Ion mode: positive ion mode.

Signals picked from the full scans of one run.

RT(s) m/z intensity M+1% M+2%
542 165.989 1.3e1 - -
542 147.966 8.1e0 - -
542 157.999 1.1e1 - -
543 169.977 2.0e1 - -
544 369.169 2.3e1 - -
544 258.891 1.8e1 - -
544 185.983 1.6e1 - -
544 247.012 9.1e0 - -
545 486.104 4.3e1 - -
545 154.994 3.8e1 - -
545 389.186 3.3e1 - -
546 404.203 5.4e1 - -
546 102.091 2.7e1 - -
546 488.266 2.4e1 - -
546 366.037 1.7e1 - -
547 163.074 1.0e1 - -
547 111.520 2.4e1 - -
547 475.246 2.1e1 - -
547 171.992 1.9e1 - -
548 404.212 4.9e1 - -
548 182.984 3.4e1 - -
548 241.883 3.2e1 - -
548 369.165 2.0e1 - -
548 321.044 1.3e1 - -
548 126.962 1.1e1 - -
549 267.123 4.8e1 - -
549 425.138 2.3e1 - -
550 184.987 2.2e1 - -
550 100.012 1.3e1 - -
553 115.965 2.8e1 - -
553 139.984 3.0e1 - -
553 117.963 1.6e1 - -
554 110.018 4.6e1 - -
554 154.993 3.6e1 - -
554 241.888 3.3e1 - -
555 143.958 2.8e1 - -
555 137.983 1.2e1 - -
555 186.962 5.5e1 - -
555 111.980 2.4e1 - -
556 156.972 2.0e1 - -
556 145.939 1.8e1 - -
557 201.008 2.5e1 - -
557 243.890 1.1e1 - -
558 112.961 2.3e1 - -
560 145.956 1.1e1 - -
561 154.995 4.2e1 - -
561 111.519 2.4e1 - -
561 156.969 1.5e1 - -
561 117.962 1.1e1 - -
562 140.991 1.9e1 - -
562 258.891 1.8e1 - -
563 110.017 4.2e1 - -
564 113.016 1.2e1 - -
564 111.984 3.1e1 - -
564 243.886 1.4e1 - -
565 130.967 5.5e1 - -
565 139.988 3.6e1 - -
565 159.964 1.8e1 - -
567 169.975 1.6e1 - -
567 140.994 1.6e1 - -
568 112.963 2.0e1 - -
568 143.961 2.6e1 - -
569 184.980 2.8e1 - -
569 114.966 1.1e1 - -
570 102.091 2.1e1 - -
570 185.982 1.5e1 - -
570 114.974 1.4e1 - -
571 241.880 2.6e1 - -
572 185.986 1.5e1 - -
572 158.000 1.1e1 - -
573 182.980 4.2e1 - -
573 112.961 2.2e1 - -
574 159.971 1.5e1 - -
574 186.954 5.1e1 - -
574 184.983 2.7e1 - -
574 165.985 1.4e1 - -
574 138.988 8.4e0 - -
575 145.927 1.1e1 - -
575 139.990 3.6e1 - -
576 114.969 1.4e1 - -
576 167.983 9.1e0 - -
576 110.520 9.1e0 - -
577 184.991 2.4e1 - -
577 258.889 1.6e1 - -
577 185.985 1.3e1 - -
577 117.964 1.3e1 - -
577 213.886 8.1e0 - -
578 241.884 3.3e1 - -
578 142.958 1.2e1 - -
578 303.884 1.1e1 - -
578 171.995 1.1e1 - -
579 201.009 2.8e1 - -
579 159.964 1.9e1 - -
579 313.908 8.7e0 - -
580 182.986 4.2e1 - -
580 126.962 9.1e0 - -
580 201.003 2.5e1 - -
581 115.966 2.6e1 - -
581 115.968 2.5e1 - -
581 143.959 2.4e1 - -
581 140.992 1.7e1 - -
581 100.013 1.2e1 - -
582 154.993 3.9e1 - -
583 117.965 1.3e1 - -
583 114.969 1.8e1 - -
583 158.002 1.3e1 - -
583 142.989 1.1e1 - -
583 140.956 1.0e1 - -
587 139.985 3.7e1 - -
587 201.007 2.6e1 - -
587 153.983 1.3e1 - -
588 303.880 1.6e1 - -
588 258.891 1.4e1 - -
589 169.976 2.2e1 - -
589 182.979 3.8e1 - -
590 147.969 1.1e1 - -
590 112.959 2.2e1 - -
591 186.958 5.4e1 - -
591 139.988 3.2e1 - -
592 110.018 4.7e1 - -
592 115.965 3.1e1 - -
592 159.967 1.5e1 - -
592 112.517 1.8e1 - -
592 100.013 1.4e1 - -
592 243.886 1.3e1 - -
594 186.962 5.5e1 - -
596 143.959 2.8e1 - -
596 100.007 1.1e1 - -
596 158.001 1.1e1 - -
596 153.979 1.0e1 - -
596 182.977 4.1e1 - -
596 145.933 1.4e1 - -
596 159.968 1.3e1 - -
597 274.859 1.1e1 - -
597 111.979 2.4e1 - -
597 127.965 1.1e1 - -
597 146.981 8.1e0 - -
598 260.869 9.0e0 - -
598 113.013 1.3e1 - -
599 186.958 5.6e1 - -
599 110.020 3.9e1 - -
599 236.936 8.1e0 - -
599 143.956 2.4e1 - -
599 156.995 1.4e1 - -
599 117.959 1.2e1 - -
600 242.886 9.1e0 - -
601 111.519 3.2e1 - -
602 102.094 1.8e1 - -
602 142.959 1.1e1 - -
603 112.957 1.8e1 - -
603 143.960 2.8e1 - -
604 139.985 4.7e1 - -
604 111.522 2.3e1 - -
604 127.972 8.5e0 - -
605 241.882 3.3e1 - -
605 460.269 1.0e1 - -
606 186.957 4.9e1 - -
607 140.993 2.2e1 - -
607 258.887 2.1e1 - -
607 243.892 1.2e1 - -
608 154.995 3.8e1 - -
608 186.961 5.0e1 - -
608 143.961 3.1e1 - -
608 101.505 9.1e0 - -
609 187.962 1.3e1 - -
609 130.011 1.0e1 - -
610 113.015 1.9e1 - -
610 111.982 2.2e1 - -
610 171.987 1.4e1 - -
612 243.883 1.7e1 - -
612 165.985 1.1e1 - -
612 107.086 9.1e0 - -
612 337.233 4.3e1 - -
613 184.985 3.2e1 - -
613 121.108 9.5e0 - -
613 346.286 4.7e1 - -
614 154.993 3.7e1 - -
614 117.961 1.1e1 - -
615 381.260 2.9e1 - -
615 102.093 1.8e1 - -
615 376.298 1.1e1 - -
615 100.009 9.1e0 - -
615 241.884 3.5e1 - -
615 213.898 8.8e0 - -
616 115.964 3.5e1 - -
616 404.340 1.6e1 - -
616 678.371 1.1e1 - -
617 368.148 3.3e1 - -
617 149.139 8.1e0 - -
617 369.142 1.5e1 - -
617 185.979 1.2e1 - -
617 285.124 1.2e1 - -
618 110.018 4.9e1 - -
618 695.404 2.7e1 - -
618 158.001 1.3e1 - -
618 405.341 9.1e0 - -
618 354.267 4.7e1 - -
618 111.519 2.9e1 - -
618 341.266 1.4e1 - -
618 705.824 1.0e1 - -
